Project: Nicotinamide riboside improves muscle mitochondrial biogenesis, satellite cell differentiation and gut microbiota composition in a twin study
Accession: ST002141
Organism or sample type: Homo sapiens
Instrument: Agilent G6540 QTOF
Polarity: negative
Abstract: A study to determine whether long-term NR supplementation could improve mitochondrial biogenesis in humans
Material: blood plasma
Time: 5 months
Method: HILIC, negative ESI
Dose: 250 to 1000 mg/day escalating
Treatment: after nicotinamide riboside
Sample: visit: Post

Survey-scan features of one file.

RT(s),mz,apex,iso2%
6,320.999,1.2e3,-
6,306.996,1.0e3,-
6,431.000,9.5e2,-
7,432.992,1.3e3,-
7,612.997,1.1e3,-
7,462.993,1.0e3,-
7,334.989,1.0e3,-
7,398.997,1.0e3,-
7,246.999,9.3e2,-
7,809.007,8.2e2,-
7,296.996,1.1e3,-
7,412.993,1.0e3,-
7,1039.013,8.9e2,-
7,680.994,8.8e2,-
8,512.994,1.3e3,-
8,588.994,1.2e3,-
8,572.996,1.1e3,-
8,883.002,8.8e2,-
8,206.990,8.2e2,-
8,983.004,8.2e2,-
9,596.995,1.2e3,-
9,771.011,8.9e2,-
9,747.001,1.0e3,-
9,873.006,8.2e2,-
10,406.989,1.2e3,-
10,502.992,1.1e3,-
10,889.009,1.0e3,-
10,862.999,8.5e2,-
12,322.996,1.2e3,-
12,534.996,1.2e3,-
12,518.992,1.0e3,-
12,810.998,9.8e2,-
12,436.987,9.6e2,-
12,284.996,9.0e2,-
12,963.005,8.7e2,-
12,562.997,1.1e3,-
12,404.996,1.0e3,-
12,685.008,8.6e2,-
12,192.991,8.4e2,-
13,346.996,1.2e3,-
13,417.000,1.1e3,-
13,286.994,1.0e3,-
13,763.011,9.7e2,-
13,334.994,9.1e2,-
13,828.998,8.5e2,-
13,340.998,1.3e3,-
13,236.983,9.1e2,-
13,638.992,8.8e2,-
14,536.994,1.3e3,-
14,530.997,1.2e3,-
14,777.010,1.1e3,-
14,366.998,1.1e3,-
14,565.000,1.1e3,-
14,398.996,1.0e3,-
14,632.995,9.5e2,-
14,794.992,9.2e2,-
15,466.992,1.1e3,-
15,772.999,1.0e3,-
15,328.989,9.4e2,-
15,887.005,8.7e2,-
15,113.989,8.5e2,-
15,476.989,9.4e2,-
15,676.998,8.4e2,-
15,831.011,8.3e2,-
15,752.997,8.3e2,-
16,683.001,1.3e3,-
16,412.999,1.1e3,-
16,352.985,9.2e2,-
16,758.995,8.3e2,-
16,570.995,1.3e3,-
16,492.989,1.2e3,-
16,710.996,1.0e3,-
16,463.002,9.9e2,-
16,769.008,9.7e2,-
16,306.995,9.5e2,-
16,901.003,9.0e2,-
17,765.002,1.1e3,-
17,495.001,1.0e3,-
17,461.000,1.0e3,-
17,626.996,9.7e2,-
18,448.995,1.1e3,-
18,791.003,1.0e3,-
18,462.994,1.0e3,-
18,776.999,1.0e3,-
18,496.997,1.0e3,-
18,660.994,9.3e2,-
18,458.990,1.3e3,-
18,259.000,1.0e3,-
18,847.003,9.7e2,-
18,577.004,9.2e2,-
18,867.004,8.5e2,-
19,410.992,1.3e3,-
19,483.000,1.1e3,-
19,446.997,1.1e3,-
20,721.005,1.0e3,-
20,364.991,1.0e3,-
20,494.990,9.7e2,-
20,281.001,8.9e2,-
20,655.007,1.0e3,-
20,716.993,9.1e2,-
20,1015.006,8.8e2,-
21,334.992,1.3e3,-
21,318.991,1.2e3,-
21,791.013,8.6e2,-
21,749.002,1.1e3,-
21,666.997,9.5e2,-
21,944.997,9.0e2,-
23,769.000,1.0e3,-
23,727.006,9.9e2,-
23,801.002,9.0e2,-
23,256.988,1.2e3,-
24,648.996,1.1e3,-
26,749.008,1.2e3,-
26,785.004,1.1e3,-
26,310.994,1.1e3,-
26,935.007,9.5e2,-
26,953.009,9.5e2,-
27,803.006,1.3e3,-
27,414.996,1.3e3,-
27,673.001,1.3e3,-
27,364.997,1.2e3,-
27,771.005,1.2e3,-
27,561.005,1.2e3,-
27,805.006,1.2e3,-
27,827.007,1.1e3,-
27,809.006,1.1e3,-
27,843.009,1.0e3,-
27,877.014,9.5e2,-
27,909.014,8.8e2,-
27,941.007,8.5e2,-
27,200.998,8.2e2,-
27,286.995,1.3e3,-
27,723.001,1.3e3,-
27,280.991,1.2e3,-
27,342.994,1.2e3,-
27,743.002,1.2e3,-
27,763.005,1.1e3,-
27,821.001,1.1e3,-
27,855.007,1.1e3,-
27,791.006,1.1e3,-
27,817.006,1.0e3,-
27,921.008,1.0e3,-
27,847.006,9.9e2,-
27,907.014,9.8e2,-
27,905.005,9.3e2,-
27,867.009,9.3e2,-
27,913.008,9.2e2,-
27,1075.011,8.9e2,-
27,1019.010,8.9e2,-
27,1011.012,8.2e2,-
28,699.002,1.3e3,-
28,775.007,1.2e3,-
28,779.003,1.2e3,-
28,278.990,1.2e3,-
28,715.006,1.2e3,-
28,885.011,1.1e3,-
28,835.007,1.1e3,-
28,757.013,1.1e3,-
28,823.003,1.1e3,-
28,919.005,1.0e3,-
28,831.001,1.0e3,-
28,993.013,1.0e3,-
28,204.992,1.0e3,-
28,815.006,1.0e3,-
28,168.990,9.6e2,-
28,851.002,9.6e2,-
28,899.009,8.7e2,-
29,889.008,1.3e3,-
29,741.002,1.3e3,-
29,733.005,1.3e3,-
29,863.009,1.2e3,-
29,765.007,1.2e3,-
29,773.005,1.2e3,-
29,717.002,1.2e3,-
29,823.014,1.2e3,-
29,883.007,1.1e3,-
29,725.007,1.1e3,-
29,768.997,1.1e3,-
29,799.007,1.1e3,-
29,252.986,1.1e3,-
29,825.008,1.0e3,-
29,897.011,1.0e3,-
29,933.009,9.8e2,-
29,917.008,9.6e2,-
29,875.010,9.4e2,-
29,887.013,9.0e2,-
29,927.009,9.0e2,-
29,915.007,8.9e2,-
29,931.010,8.7e2,-
29,1009.013,8.6e2,-
29,1007.004,8.3e2,-
29,811.007,1.2e3,-
29,328.995,1.2e3,-
29,748.999,1.1e3,-
29,783.001,1.1e3,-
29,841.007,9.9e2,-
29,844.997,9.8e2,-
29,903.007,9.3e2,-
29,983.007,9.2e2,-
29,1039.017,8.8e2,-
